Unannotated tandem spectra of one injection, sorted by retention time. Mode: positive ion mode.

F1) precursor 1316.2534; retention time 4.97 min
241.079 52
275.122 39
279.920 77
333.171 39
361.948 52
395.265 100
396.269 38
697.063 42
907.144 41
943.929 49
963.994 37
1006.279 49
1011.577 37
1076.533 42

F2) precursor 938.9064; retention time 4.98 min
180.983 8
182.983 8
315.108 6
326.966 7
334.941 6
336.935 7
442.096 6
498.925 52
499.931 13
500.920 100
501.921 23
502.919 73
503.924 10
504.919 8

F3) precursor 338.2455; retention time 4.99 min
68.085 28
116.061 59
125.039 28
133.088 37
149.043 84
165.058 43
166.071 39
208.116 56
278.188 32
299.233 32
320.195 41
320.238 100
321.246 35
322.232 32

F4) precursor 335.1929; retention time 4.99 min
121.088 38
123.031 47
135.049 42
144.077 36
146.091 75
149.037 94
150.037 36
165.062 77
166.068 94
208.114 90
245.210 37
291.890 42
320.238 100
333.168 59

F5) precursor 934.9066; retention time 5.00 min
110.075 12
117.996 11
120.100 11
180.984 11
276.908 11
307.149 12
326.951 11
498.926 51
500.480 12
500.923 100
501.929 15
502.925 45
503.916 11
591.995 11

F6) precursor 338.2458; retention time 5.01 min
116.062 17
131.073 20
133.087 35
134.016 28
146.086 17
149.041 100
151.058 26
165.059 29
166.064 16
193.098 21
208.117 48
278.190 51
320.240 96
321.241 25

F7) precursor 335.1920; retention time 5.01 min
87.056 20
91.051 17
116.060 16
146.093 16
149.042 46
151.059 26
164.053 32
166.071 28
204.226 16
208.114 38
262.151 16
278.189 37
320.200 16
320.240 100

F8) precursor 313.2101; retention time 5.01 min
108.055 51
119.084 31
123.076 33
125.009 33
136.975 42
139.110 36
154.017 47
159.017 100
159.037 48
193.084 46
197.093 35
209.119 37
215.269 38
260.065 36

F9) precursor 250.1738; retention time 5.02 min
54.076 38
107.068 33
108.069 28
111.967 28
118.891 45
120.079 33
157.944 28
161.033 31
177.147 34
189.142 27
198.956 28
204.172 27
248.237 100
248.286 32

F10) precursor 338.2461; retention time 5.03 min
83.114 11
115.050 12
116.061 19
133.088 30
135.026 13
149.042 69
166.066 32
167.049 15
193.103 12
208.114 15
264.157 13
278.189 22
320.240 100
321.249 18

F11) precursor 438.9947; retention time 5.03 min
53.009 23
105.106 34
145.017 26
146.019 24
179.106 25
180.987 100
181.994 29
182.982 75
183.984 25
195.061 25
255.005 22
377.068 23
405.927 23
438.992 23

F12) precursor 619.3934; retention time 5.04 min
119.954 91
211.127 71
216.070 86
257.136 88
276.189 81
276.928 81
312.284 100
320.769 81
419.170 86
433.741 74
434.002 76
453.044 85
463.282 83
561.831 72

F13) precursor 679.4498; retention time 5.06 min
132.986 18
212.007 19
213.264 17
225.076 20
257.912 17
292.854 18
338.771 19
421.229 20
437.201 25
504.406 29
552.786 22
584.431 21
663.616 24
679.449 100

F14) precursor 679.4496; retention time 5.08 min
177.106 75
259.167 48
277.177 72
278.188 66
388.980 55
412.239 67
419.672 92
437.201 100
438.201 66
457.921 58
466.789 56
554.477 56
621.716 77
631.352 77

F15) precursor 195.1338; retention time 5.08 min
88.874 38
97.993 42
101.948 46
111.019 50
119.045 42
120.943 67
125.099 42
134.044 24
138.070 59
138.953 100
156.980 39
162.050 39
174.015 47
181.088 46

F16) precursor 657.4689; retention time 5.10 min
117.091 100
175.133 49
177.103 43
181.053 53
195.059 46
239.159 48
245.082 54
261.109 47
362.259 43
369.243 56
388.862 53
393.199 46
442.168 45
492.987 43

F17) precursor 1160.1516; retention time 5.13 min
60.019 22
85.058 25
221.039 22
239.086 22
239.163 100
240.169 28
576.986 23
748.805 21
754.284 21
808.982 24
864.652 24
943.997 39
944.943 21
999.905 21

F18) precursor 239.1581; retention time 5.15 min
105.033 34
105.068 36
130.065 36
154.061 30
155.997 29
156.079 68
158.094 29
168.077 39
171.103 100
182.105 31
192.073 39
203.187 38
212.141 29
223.131 34

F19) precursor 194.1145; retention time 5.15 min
97.971 28
121.095 28
125.995 28
132.902 28
134.060 52
134.100 48
150.053 88
150.993 36
151.063 100
159.009 28
164.070 41
173.008 28
179.091 83
192.181 33

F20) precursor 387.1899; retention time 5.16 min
128.059 43
129.079 58
175.014 82
179.167 42
182.944 40
190.917 46
214.883 44
224.059 58
227.051 43
266.170 50
274.898 42
275.072 55
289.136 51
331.122 100

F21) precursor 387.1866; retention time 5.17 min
99.048 56
124.048 53
127.011 43
140.919 54
147.117 44
175.014 100
175.151 47
197.012 38
240.168 40
281.180 46
320.145 47
323.219 38
327.221 50
350.383 53

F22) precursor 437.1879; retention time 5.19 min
96.087 34
115.057 38
233.013 33
234.105 30
234.904 34
259.095 35
295.195 32
303.118 74
307.777 32
307.819 45
366.259 32
404.260 32
405.089 32
437.192 100

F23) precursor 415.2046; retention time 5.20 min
91.053 27
102.084 28
107.084 53
119.085 100
120.089 44
135.075 48
221.045 29
222.145 30
242.909 41
243.114 28
272.169 36
284.907 33
332.129 28
336.909 28

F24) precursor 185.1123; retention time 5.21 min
97.965 49
98.965 53
101.948 100
110.009 21
117.068 37
119.067 40
155.059 59
169.075 32
170.081 27
174.977 25

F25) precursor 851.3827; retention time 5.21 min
206.995 6
227.928 7
291.812 7
344.806 6
368.873 6
437.191 100
438.194 36
439.195 16
581.139 6
590.170 6
592.029 6
722.660 6
803.511 6
807.992 8

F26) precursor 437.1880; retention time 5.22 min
181.992 6
182.971 7
199.799 6
215.099 6
218.899 6
239.157 6
265.200 6
303.118 11
304.122 9
305.067 6
358.937 7
362.191 8
371.876 6
437.189 100

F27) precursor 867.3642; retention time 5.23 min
140.159 4
233.895 5
349.891 4
390.953 5
393.981 4
401.926 4
437.189 6
447.217 5
453.167 100
453.306 8
454.167 45
455.173 12
491.150 5
621.890 5

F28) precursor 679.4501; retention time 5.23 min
219.996 27
220.927 25
245.759 25
258.965 25
262.255 36
334.029 27
362.051 33
398.133 27
398.816 25
437.199 85
438.197 73
657.156 31
677.443 62
679.456 100

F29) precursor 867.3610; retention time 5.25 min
90.975 3
267.181 3
275.961 4
351.703 3
394.440 4
401.711 4
437.184 3
438.200 4
439.213 3
453.166 100
454.169 32
455.163 12
456.171 5
641.287 4

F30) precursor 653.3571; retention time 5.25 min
150.959 7
199.012 8
243.089 8
270.133 7
276.034 9
296.174 7
366.217 7
383.913 10
423.231 8
437.191 100
438.193 54
488.107 9
540.139 7
583.319 8

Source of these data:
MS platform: maXis
Study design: A library of known pharmacologically active compounds was pooled by plate row and analysed by LC-MS/MS to build reference spectra for a spectral library. Each run holds a pool of compounds from one library stock plate, with no biological comparison.
Preparation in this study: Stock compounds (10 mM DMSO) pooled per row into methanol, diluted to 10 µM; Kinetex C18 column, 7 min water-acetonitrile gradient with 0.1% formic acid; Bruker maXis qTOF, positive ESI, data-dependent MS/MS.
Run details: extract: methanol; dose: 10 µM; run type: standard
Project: NIH Pharmacologically Active Library
